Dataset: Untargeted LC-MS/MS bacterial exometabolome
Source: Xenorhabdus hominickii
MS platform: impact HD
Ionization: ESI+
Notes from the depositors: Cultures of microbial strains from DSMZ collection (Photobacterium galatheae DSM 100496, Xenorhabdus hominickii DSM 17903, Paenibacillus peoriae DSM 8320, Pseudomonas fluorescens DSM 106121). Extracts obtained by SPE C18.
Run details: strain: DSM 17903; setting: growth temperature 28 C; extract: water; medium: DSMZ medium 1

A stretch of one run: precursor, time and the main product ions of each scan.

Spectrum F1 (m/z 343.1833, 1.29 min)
Very strong (> 50 %): 127.047 155.048 303.071. Strong (15–50 %): 70.013 113.064 116.030 141.067 173.061 183.119 285.056.

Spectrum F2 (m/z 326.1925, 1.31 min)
Very strong (> 50 %): 213.097. Strong (15–50 %): 70.013 116.030 303.070. Medium (4–15 %): 86.048 124.034 214.102 267.045 285.058 321.079.

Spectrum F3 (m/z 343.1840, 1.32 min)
Very strong (> 50 %): 127.047 155.048. Strong (15–50 %): 70.012 163.043 166.067 183.120 195.011 303.070. Medium (4–15 %): 83.995 173.063.

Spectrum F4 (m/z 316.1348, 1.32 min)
Very strong (> 50 %): 149.024. Strong (15–50 %): 86.050 104.990 109.981 115.008 116.029 157.029 166.055 185.027. Medium (4–15 %): 143.008.

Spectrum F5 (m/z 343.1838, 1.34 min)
Very strong (> 50 %): 127.047. Strong (15–50 %): 70.014 86.048 155.047 303.068. Medium (4–15 %): 104.990 116.030 141.066 166.064 183.119.

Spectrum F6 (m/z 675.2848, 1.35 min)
Very strong (> 50 %): 332.131. Strong (15–50 %): 235.069 245.053 333.134. Medium (4–15 %): 70.014 157.063 185.061 217.055 227.042 298.124.

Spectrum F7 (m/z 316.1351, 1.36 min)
Very strong (> 50 %): 149.024. Strong (15–50 %): 86.048 104.990 115.008 116.029 143.008 157.029 185.026. Medium (4–15 %): 130.026 150.031.

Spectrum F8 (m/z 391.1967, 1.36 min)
Very strong (> 50 %): 230.115. Strong (15–50 %): 212.103 231.117 307.152 355.174. Medium (4–15 %): 86.048 102.011 116.030 148.989 216.100.

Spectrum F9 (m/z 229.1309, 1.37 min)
Very strong (> 50 %): 86.048 116.029 141.066. Strong (15–50 %): 70.013 84.991 112.992 113.065. Medium (4–15 %): 117.032 211.082 212.011.

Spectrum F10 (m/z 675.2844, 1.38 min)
Very strong (> 50 %): 332.131. Strong (15–50 %): 185.062 235.070 245.056 333.135. Medium (4–15 %): 70.013 157.064 217.057 246.058 344.130.

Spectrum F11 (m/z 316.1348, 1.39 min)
Very strong (> 50 %): 149.025. Strong (15–50 %): 86.047 104.990 115.008 116.030 143.010 173.062 185.029. Medium (4–15 %): 150.029 157.026.

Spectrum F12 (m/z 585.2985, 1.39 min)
Very strong (> 50 %): 585.297. Strong (15–50 %): 189.058 541.307. Medium (4–15 %): 141.065 197.098 223.093 308.190 352.184 542.308 558.013.

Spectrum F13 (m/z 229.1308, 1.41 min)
Very strong (> 50 %): 86.049 116.029 141.066. Strong (15–50 %): 70.013 84.992 112.992 113.066. Medium (4–15 %): 87.992 169.065 212.011.

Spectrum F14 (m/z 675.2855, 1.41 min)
Very strong (> 50 %): 332.131. Strong (15–50 %): 185.063 235.069 245.054 333.132. Medium (4–15 %): 70.012 157.064 217.057 227.042 314.120.

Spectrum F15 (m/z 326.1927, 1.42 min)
Very strong (> 50 %): 213.097. Strong (15–50 %): 70.012 116.029. Medium (4–15 %): 86.048 124.035 141.065 214.101 246.017 259.077 303.073.

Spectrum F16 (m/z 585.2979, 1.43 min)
Very strong (> 50 %): 189.058 585.297. Strong (15–50 %): 541.308. Medium (4–15 %): 155.047 190.062 284.115 308.195 352.181 542.310 543.313.

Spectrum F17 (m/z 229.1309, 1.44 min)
Very strong (> 50 %): 86.049 113.066 116.029 141.066. Strong (15–50 %): 70.014 112.992. Medium (4–15 %): 84.032 84.991 211.082 212.013.

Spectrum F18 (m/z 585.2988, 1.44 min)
Very strong (> 50 %): 585.297. Strong (15–50 %): 189.059 541.306. Medium (4–15 %): 155.047 183.094 223.095 308.190 542.311 558.017. Weak (≤ 4 %): 352.183.

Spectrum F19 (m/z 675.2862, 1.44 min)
Very strong (> 50 %): 332.131. Strong (15–50 %): 185.062 235.068 245.055. Medium (4–15 %): 157.063 217.057 314.122 333.136 431.204 675.287.

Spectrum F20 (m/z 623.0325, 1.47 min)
Very strong (> 50 %): 540.003 623.033. Strong (15–50 %): 393.959 455.980 475.989 477.984 558.014. Medium (4–15 %): 413.967 415.962 541.007.

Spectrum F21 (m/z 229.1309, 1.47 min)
Very strong (> 50 %): 86.050 116.029 141.066. Strong (15–50 %): 70.013 84.993 113.065 169.066 212.014. Medium (4–15 %): 112.992 211.087.

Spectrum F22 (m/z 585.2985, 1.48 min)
Very strong (> 50 %): 585.299. Strong (15–50 %): 189.058 541.304. Medium (4–15 %): 129.063 183.094 223.093 267.090 308.191 542.308 558.012.

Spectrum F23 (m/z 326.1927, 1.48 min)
Very strong (> 50 %): 213.098. Strong (15–50 %): 70.013 116.030 124.035. Medium (4–15 %): 86.049 110.031 171.044 183.121 214.099 303.069.

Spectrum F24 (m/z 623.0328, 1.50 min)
Very strong (> 50 %): 540.003 623.032. Strong (15–50 %): 393.960 455.980 475.987 477.984 558.014. Medium (4–15 %): 331.939 413.967 415.964.

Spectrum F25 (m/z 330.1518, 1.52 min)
Very strong (> 50 %): 149.025. Strong (15–50 %): 104.989 141.065. Medium (4–15 %): 86.049 114.014 150.027 171.047 211.081. Weak (≤ 4 %): 116.029 132.064.

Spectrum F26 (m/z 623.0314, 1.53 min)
Very strong (> 50 %): 540.002 623.032. Strong (15–50 %): 475.988 477.983 558.015. Medium (4–15 %): 393.959 413.967 415.963 455.980 541.006.

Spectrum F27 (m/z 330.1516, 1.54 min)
Very strong (> 50 %): 149.025. Strong (15–50 %): 104.990 141.065. Medium (4–15 %): 86.048 114.013 169.065 171.045 211.082. Weak (≤ 4 %): 125.039 150.027.

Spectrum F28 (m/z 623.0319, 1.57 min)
Very strong (> 50 %): 540.003 623.031. Strong (15–50 %): 393.962 455.981 475.988 477.983 558.014. Medium (4–15 %): 331.938 413.967 415.963.

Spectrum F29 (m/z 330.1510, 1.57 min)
Very strong (> 50 %): 149.025. Strong (15–50 %): 104.990. Medium (4–15 %): 114.013 127.047 132.064 141.065 150.027 169.102 171.044 211.080.

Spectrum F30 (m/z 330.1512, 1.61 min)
Very strong (> 50 %): 149.024. Strong (15–50 %): 104.990 114.014 171.045. Medium (4–15 %): 86.048 127.048 132.064 141.065 150.027 169.103.

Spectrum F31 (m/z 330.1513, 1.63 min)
Very strong (> 50 %): 149.024. Strong (15–50 %): 104.990. Medium (4–15 %): 86.049 114.013 132.064 141.065 150.027 169.102 171.046 215.112.

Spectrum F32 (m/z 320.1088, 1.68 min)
Very strong (> 50 %): 175.056 188.041 203.054. Strong (15–50 %): 91.008 130.027 147.057 157.044 158.027 159.057 245.071.

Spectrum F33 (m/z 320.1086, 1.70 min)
Very strong (> 50 %): 175.055. Strong (15–50 %): 91.007 130.027 157.041 176.057 188.041 203.054 245.068. Medium (4–15 %): 120.040 159.059.

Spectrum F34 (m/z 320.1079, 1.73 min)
Very strong (> 50 %): 91.007 130.026 175.055. Strong (15–50 %): 146.024 157.042 158.025 159.057 188.043 203.054 245.069.

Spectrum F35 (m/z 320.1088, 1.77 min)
Very strong (> 50 %): 175.055 203.054. Strong (15–50 %): 91.008 130.026 146.024 157.042 159.055 170.029 188.040 245.069.

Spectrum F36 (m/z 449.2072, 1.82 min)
Very strong (> 50 %): 249.102 258.135 405.215 449.210. Strong (15–50 %): 141.065 152.048 183.094 256.120 346.161 406.217.

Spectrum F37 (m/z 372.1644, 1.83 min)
Very strong (> 50 %): 197.100. Strong (15–50 %): 83.996 86.049 129.028 130.012 148.023. Medium (4–15 %): 102.009 129.068 149.027 197.061.

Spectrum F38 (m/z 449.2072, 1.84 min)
Very strong (> 50 %): 249.101 405.215 449.208. Strong (15–50 %): 96.035 120.041 141.066 153.068 183.094 258.136 346.162.

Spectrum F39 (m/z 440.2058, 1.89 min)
Very strong (> 50 %): 169.101 266.093 337.173. Strong (15–50 %): 70.013 116.029 183.046 197.102 238.093. Medium (4–15 %): 120.042 129.068.

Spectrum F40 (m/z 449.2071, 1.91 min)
Very strong (> 50 %): 141.066 249.102 258.136 405.215 449.208. Strong (15–50 %): 96.035 120.040 199.080 203.091 346.163.

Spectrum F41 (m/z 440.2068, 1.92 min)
Very strong (> 50 %): 169.101 266.094 337.173. Strong (15–50 %): 70.013 120.039 127.046 183.046 197.102. Medium (4–15 %): 155.045 238.097.

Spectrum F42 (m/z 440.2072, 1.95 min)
Very strong (> 50 %): 169.101 266.092 337.171. Strong (15–50 %): 70.014 155.047 170.103 197.100 338.179. Medium (4–15 %): 183.047 227.080.

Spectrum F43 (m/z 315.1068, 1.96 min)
Very strong (> 50 %): 149.025. Strong (15–50 %): 104.990. Medium (4–15 %): 83.997 86.049 116.030 143.010 150.030 170.025 173.097 197.100.

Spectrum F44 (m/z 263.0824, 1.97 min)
Very strong (> 50 %): 91.007 130.026 175.056. Strong (15–50 %): 98.930 120.040 147.056 157.042 158.026 203.054. Medium (4–15 %): 132.007.

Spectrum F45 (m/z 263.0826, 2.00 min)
Very strong (> 50 %): 91.008 120.040 130.026 157.043 158.025 175.055. Strong (15–50 %): 132.007 147.056 203.055. Medium (4–15 %): 98.930.

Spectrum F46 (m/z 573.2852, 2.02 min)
Very strong (> 50 %): 286.084 474.213 573.287. Strong (15–50 %): 86.013 155.049 171.045 201.096 287.087 371.181 399.175.

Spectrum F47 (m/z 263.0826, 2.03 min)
Very strong (> 50 %): 91.008 120.040 130.026 157.043 175.055. Strong (15–50 %): 132.005 147.056 158.027 203.055. Medium (4–15 %): 245.070.

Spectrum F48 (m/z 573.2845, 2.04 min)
Very strong (> 50 %): 286.086 474.214. Strong (15–50 %): 155.049 171.044 229.093 287.089 371.180 399.178 573.288. Medium (4–15 %): 270.127.

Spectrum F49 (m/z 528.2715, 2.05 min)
Very strong (> 50 %): 528.272. Strong (15–50 %): 132.027 141.065 152.047 155.047 181.069 189.058 308.190 484.284. Medium (4–15 %): 169.067.

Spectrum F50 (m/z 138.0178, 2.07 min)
Very strong (> 50 %): 92.003 120.004. Medium (4–15 %): 64.985 93.006 110.017 121.006. Weak (≤ 4 %): 98.929.

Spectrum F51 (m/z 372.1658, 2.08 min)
Very strong (> 50 %): 86.049 197.099. Strong (15–50 %): 83.996 84.032 102.011 130.012 148.025 225.100. Medium (4–15 %): 129.065 181.027.

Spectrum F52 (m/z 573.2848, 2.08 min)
Very strong (> 50 %): 286.086 474.212. Strong (15–50 %): 143.044 155.048 171.045 213.096 371.182 399.177 475.218 573.285.

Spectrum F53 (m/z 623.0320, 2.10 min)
Very strong (> 50 %): 540.003 623.032. Strong (15–50 %): 393.961 455.981 475.986 477.984 558.014. Medium (4–15 %): 413.968 415.963 541.005.

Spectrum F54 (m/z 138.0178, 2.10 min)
Very strong (> 50 %): 92.003 120.004. Medium (4–15 %): 64.985 93.007 110.018 121.008.

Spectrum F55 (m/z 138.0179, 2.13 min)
Very strong (> 50 %): 92.003 120.004. Strong (15–50 %): 64.985. Medium (4–15 %): 93.006. Weak (≤ 4 %): 110.018 121.007.

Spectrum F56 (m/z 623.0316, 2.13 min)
Very strong (> 50 %): 540.002 623.032. Strong (15–50 %): 393.961 455.982 475.988 477.983 558.015. Medium (4–15 %): 331.940 413.967 415.964.

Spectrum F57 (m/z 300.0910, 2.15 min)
Very strong (> 50 %): 120.004 130.027 132.006 134.022. Strong (15–50 %): 141.066 162.022 169.064 170.028 198.029 211.082.

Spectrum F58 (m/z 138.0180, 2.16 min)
Very strong (> 50 %): 92.003 120.004. Strong (15–50 %): 64.985. Medium (4–15 %): 93.006 121.008. Weak (≤ 4 %): 110.015.

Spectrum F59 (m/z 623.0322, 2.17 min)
Very strong (> 50 %): 540.002 623.032. Strong (15–50 %): 455.981 477.983 558.013. Medium (4–15 %): 331.938 393.960 413.967 415.963 475.987.

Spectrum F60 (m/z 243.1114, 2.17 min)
Very strong (> 50 %): 83.996 86.048 98.931. Strong (15–50 %): 116.944 129.027 134.958 197.100. Medium (4–15 %): 152.971 185.961 200.991.

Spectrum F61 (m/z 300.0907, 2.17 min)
Very strong (> 50 %): 120.004 130.028 132.006 134.022 141.065 198.027. Strong (15–50 %): 138.018 162.022 211.080 228.040.

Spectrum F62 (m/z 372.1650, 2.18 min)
Very strong (> 50 %): 86.049 102.011 197.101. Strong (15–50 %): 83.996 84.033 127.047 129.065 130.012 148.025 225.100.

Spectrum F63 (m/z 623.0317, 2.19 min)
Very strong (> 50 %): 540.003 623.032. Strong (15–50 %): 393.960 475.988 477.983 558.013. Medium (4–15 %): 413.967 415.963 455.980 620.286.

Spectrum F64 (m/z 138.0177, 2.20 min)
Very strong (> 50 %): 92.003 120.004. Strong (15–50 %): 64.985. Medium (4–15 %): 93.008 121.008. Weak (≤ 4 %): 110.016.

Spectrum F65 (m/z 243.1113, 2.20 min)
Very strong (> 50 %): 83.996 86.048 98.931. Strong (15–50 %): 116.945 134.958 152.975 197.102. Medium (4–15 %): 102.011 129.027 157.976.

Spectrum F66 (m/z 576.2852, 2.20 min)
Very strong (> 50 %): 217.056. Strong (15–50 %): 189.058 261.124 316.134. Medium (4–15 %): 86.049 185.136 213.135 218.060 286.085 317.138.

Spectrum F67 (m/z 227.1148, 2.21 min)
Very strong (> 50 %): 227.115. Strong (15–50 %): 86.012 114.013 114.050 136.076 170.037 199.115. Medium (4–15 %): 83.996 86.050 154.089.

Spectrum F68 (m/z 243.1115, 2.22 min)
Very strong (> 50 %): 83.996 86.048. Strong (15–50 %): 98.930 116.944 197.101. Medium (4–15 %): 84.998 113.065 129.027 152.973 169.101.

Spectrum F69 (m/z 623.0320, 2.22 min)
Very strong (> 50 %): 540.003 623.032. Strong (15–50 %): 393.961 475.988 477.984 558.014. Medium (4–15 %): 413.968 415.964 455.980 620.287.

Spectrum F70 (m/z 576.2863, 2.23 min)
Very strong (> 50 %): 217.057. Strong (15–50 %): 189.057 261.126 316.136. Medium (4–15 %): 86.048 171.045 185.135 213.133 218.059 286.085.

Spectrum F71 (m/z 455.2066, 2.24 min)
Very strong (> 50 %): 215.114. Medium (4–15 %): 70.013 83.996 155.047 167.051 169.101 195.047 213.061 216.116 241.057.

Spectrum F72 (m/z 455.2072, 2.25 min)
Very strong (> 50 %): 215.113. Medium (4–15 %): 70.013 83.996 102.011 167.049 169.101 195.048 213.061 216.117 241.060.

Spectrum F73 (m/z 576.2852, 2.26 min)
Very strong (> 50 %): 217.056. Strong (15–50 %): 86.049 189.059 218.058 261.124 286.086 316.135. Medium (4–15 %): 129.063 171.044 185.136.

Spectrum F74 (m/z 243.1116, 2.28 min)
Very strong (> 50 %): 83.996 86.048. Strong (15–50 %): 98.930 116.944 197.101. Medium (4–15 %): 84.033 113.064 141.065 152.073 169.101.

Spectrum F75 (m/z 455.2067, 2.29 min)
Very strong (> 50 %): 215.114. Medium (4–15 %): 70.013 83.997 167.050 169.102 195.048 213.060 216.117 241.059. Weak (≤ 4 %): 181.067.

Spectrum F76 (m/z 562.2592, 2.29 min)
Very strong (> 50 %): 562.260. Strong (15–50 %): 132.027 342.179 518.270. Medium (4–15 %): 120.040 129.063 141.065 223.094 256.118 519.270.

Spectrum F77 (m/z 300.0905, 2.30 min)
Very strong (> 50 %): 120.004 132.007 134.023 198.027. Strong (15–50 %): 86.049 110.028 130.027 141.066 162.022 211.085.

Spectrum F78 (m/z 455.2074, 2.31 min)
Very strong (> 50 %): 215.114. Strong (15–50 %): 70.013. Medium (4–15 %): 83.995 102.011 129.064 167.050 169.102 195.049 213.062 216.116.

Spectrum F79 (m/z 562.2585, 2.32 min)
Very strong (> 50 %): 562.260. Strong (15–50 %): 132.027 342.181 518.269 519.271. Medium (4–15 %): 141.065 152.047 183.094 256.119 356.117.

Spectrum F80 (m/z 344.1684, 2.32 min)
Very strong (> 50 %): 86.049 116.029 201.095. Strong (15–50 %): 70.013 129.063 141.066 156.067. Medium (4–15 %): 104.992 110.028 202.100.

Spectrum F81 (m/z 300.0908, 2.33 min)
Very strong (> 50 %): 110.029 120.004 132.007 134.021 198.027. Strong (15–50 %): 86.050 130.026 141.065 162.022 169.029.

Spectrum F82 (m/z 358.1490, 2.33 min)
Very strong (> 50 %): 86.049 132.064 139.013 181.031 209.031. Strong (15–50 %): 83.996 129.063 163.042 201.096 227.044.

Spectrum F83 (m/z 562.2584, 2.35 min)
Very strong (> 50 %): 562.260. Strong (15–50 %): 120.041 132.027 231.075 342.179 518.268 519.271. Medium (4–15 %): 141.067 223.095 356.116.

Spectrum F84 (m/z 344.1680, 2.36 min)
Very strong (> 50 %): 86.048 116.029 201.096. Strong (15–50 %): 70.013 155.084 156.067. Medium (4–15 %): 84.032 110.029 120.042 141.065.

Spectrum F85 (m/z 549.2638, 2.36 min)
Very strong (> 50 %): 181.067 209.066 226.094. Strong (15–50 %): 70.013 115.045 198.095 227.095 306.128 324.140 341.170.

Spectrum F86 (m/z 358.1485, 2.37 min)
Very strong (> 50 %): 83.996 86.049 139.013 181.030 209.029. Strong (15–50 %): 84.032 110.027 132.064 163.043 333.059.

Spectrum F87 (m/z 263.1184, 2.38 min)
Very strong (> 50 %): 120.040. Strong (15–50 %): 116.029. Medium (4–15 %): 70.013 103.010 121.044.

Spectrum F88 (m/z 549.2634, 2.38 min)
Very strong (> 50 %): 115.045 181.067 209.065 226.094. Strong (15–50 %): 70.013 198.096 306.129 323.158 324.141 341.168.

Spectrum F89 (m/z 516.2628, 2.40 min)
Very strong (> 50 %): 171.045 286.086 417.190. Strong (15–50 %): 86.013 129.063 189.057 247.105 304.136 418.192 516.263.

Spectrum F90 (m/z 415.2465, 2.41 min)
Very strong (> 50 %): 169.102 171.081. Strong (15–50 %): 70.013 155.047 197.101 199.080 217.130 298.161 314.192. Medium (4–15 %): 127.047.

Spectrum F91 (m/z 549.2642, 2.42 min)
Very strong (> 50 %): 115.045 181.068 209.066 226.094 229.094. Strong (15–50 %): 70.012 127.047 155.048 198.097 341.168.

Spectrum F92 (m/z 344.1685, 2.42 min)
Very strong (> 50 %): 116.030 201.096. Strong (15–50 %): 84.033 86.049 129.063 141.068 142.050 155.085 156.068 199.080.

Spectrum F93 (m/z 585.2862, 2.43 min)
Very strong (> 50 %): 127.047 155.048 286.158. Strong (15–50 %): 70.013 129.063 171.046 189.060 225.063 343.184 585.291.

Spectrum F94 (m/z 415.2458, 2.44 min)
Very strong (> 50 %): 70.013 169.102 171.081 199.080. Strong (15–50 %): 86.048 153.068 155.047 197.100 217.129 314.191.

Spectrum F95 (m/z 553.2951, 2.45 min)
Very strong (> 50 %): 127.048 155.047 229.095. Strong (15–50 %): 70.013 286.123 553.298. Medium (4–15 %): 129.064 132.027 230.098 325.172.

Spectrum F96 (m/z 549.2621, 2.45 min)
Very strong (> 50 %): 127.048 155.047 209.067 226.093 229.094. Strong (15–50 %): 70.013 115.045 181.067 198.094 286.121.

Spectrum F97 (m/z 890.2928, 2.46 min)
Very strong (> 50 %): 247.054 546.184 675.230 792.317 890.296. Strong (15–50 %): 376.106 528.173 546.235 657.220 774.305.

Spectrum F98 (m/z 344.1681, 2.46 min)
Very strong (> 50 %): 86.048 116.029 187.078 201.096. Strong (15–50 %): 72.029 110.028 141.066 142.050 155.084 156.069.

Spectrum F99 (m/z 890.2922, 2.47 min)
Very strong (> 50 %): 219.055 445.132 546.183 675.230 792.313 890.291. Strong (15–50 %): 247.052 528.174 546.235 657.221.

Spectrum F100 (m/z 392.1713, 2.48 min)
Very strong (> 50 %): 120.040 181.068. Strong (15–50 %): 70.013 166.054 209.066 263.118. Medium (4–15 %): 83.996 102.010 136.037 182.071.

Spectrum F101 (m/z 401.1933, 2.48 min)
Very strong (> 50 %): 86.049 116.029 136.024. Strong (15–50 %): 129.064 145.025 173.026. Medium (4–15 %): 70.012 84.033 229.130 258.124.

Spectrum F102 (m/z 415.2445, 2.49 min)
Very strong (> 50 %): 169.101 171.081 197.101 199.079. Strong (15–50 %): 70.013 86.048 116.029 129.064 155.047 187.043.

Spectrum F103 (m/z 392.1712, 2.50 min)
Very strong (> 50 %): 181.067. Strong (15–50 %): 70.013 83.996 116.029 120.040 136.038 166.054 209.066 263.119. Medium (4–15 %): 199.081.

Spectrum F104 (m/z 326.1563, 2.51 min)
Very strong (> 50 %): 116.029 183.083. Strong (15–50 %): 70.013 72.029 83.996. Medium (4–15 %): 110.028 129.064 138.054 155.084 184.087.

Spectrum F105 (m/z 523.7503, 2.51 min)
Very strong (> 50 %): 217.093. Strong (15–50 %): 129.063 218.096. Medium (4–15 %): 70.013 86.048 133.023 213.097 229.132 244.070 244.107.

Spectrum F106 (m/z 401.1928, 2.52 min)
Very strong (> 50 %): 86.049 116.029 129.064 136.025 173.023. Strong (15–50 %): 70.013 72.030 110.028 145.024 159.078.

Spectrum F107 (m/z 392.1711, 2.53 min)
Very strong (> 50 %): 120.040 181.067. Strong (15–50 %): 70.013 83.996 116.029 136.038 166.054 209.066 263.119. Medium (4–15 %): 102.011.

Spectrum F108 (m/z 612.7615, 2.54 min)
Very strong (> 50 %): 215.114 243.112 442.157. Strong (15–50 %): 244.112 342.190 393.167 442.660. Medium (4–15 %): 70.013 197.100 569.332.

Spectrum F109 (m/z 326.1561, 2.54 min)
Very strong (> 50 %): 116.029 183.083. Strong (15–50 %): 70.013 72.029 83.996 138.055. Medium (4–15 %): 110.029 155.084 184.085 278.130.

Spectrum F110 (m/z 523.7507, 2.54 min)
Very strong (> 50 %): 217.093. Strong (15–50 %): 86.049 102.010 116.031 129.064 189.059 213.098 218.097 244.106 477.241.

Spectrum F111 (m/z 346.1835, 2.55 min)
Very strong (> 50 %): 187.079. Strong (15–50 %): 72.029 141.065. Medium (4–15 %): 86.049 128.031 132.063 142.050 170.051 188.081 201.097.

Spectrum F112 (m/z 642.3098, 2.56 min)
Very strong (> 50 %): 212.077 327.152. Strong (15–50 %): 184.078 230.089 328.154. Medium (4–15 %): 86.049 213.063 213.076 310.124 316.135.

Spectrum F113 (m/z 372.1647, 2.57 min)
Very strong (> 50 %): 83.996 86.048 102.010 132.064 167.050. Strong (15–50 %): 116.030 129.063 195.049 197.101 213.060.

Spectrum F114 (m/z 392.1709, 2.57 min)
Very strong (> 50 %): 120.040 181.068. Strong (15–50 %): 70.013 83.996 116.030 136.039 166.054 209.066 263.120. Medium (4–15 %): 129.064.

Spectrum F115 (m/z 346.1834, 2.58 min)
Very strong (> 50 %): 187.078. Strong (15–50 %): 72.029 86.048 141.065. Medium (4–15 %): 120.039 128.031 132.064 169.063 170.050 188.082.

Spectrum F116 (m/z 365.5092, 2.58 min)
Very strong (> 50 %): 86.048 110.029 129.064 217.059. Strong (15–50 %): 83.996 84.032 102.012 116.030 181.031 226.092.

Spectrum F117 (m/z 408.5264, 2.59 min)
Very strong (> 50 %): 83.996 86.049 102.011 110.028 116.029 129.063 181.030 217.056 235.096 245.054.

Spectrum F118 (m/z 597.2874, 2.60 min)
Very strong (> 50 %): 229.131. Strong (15–50 %): 241.059 369.130. Medium (4–15 %): 70.013 101.026 181.067 183.119 209.066 213.061 230.134.
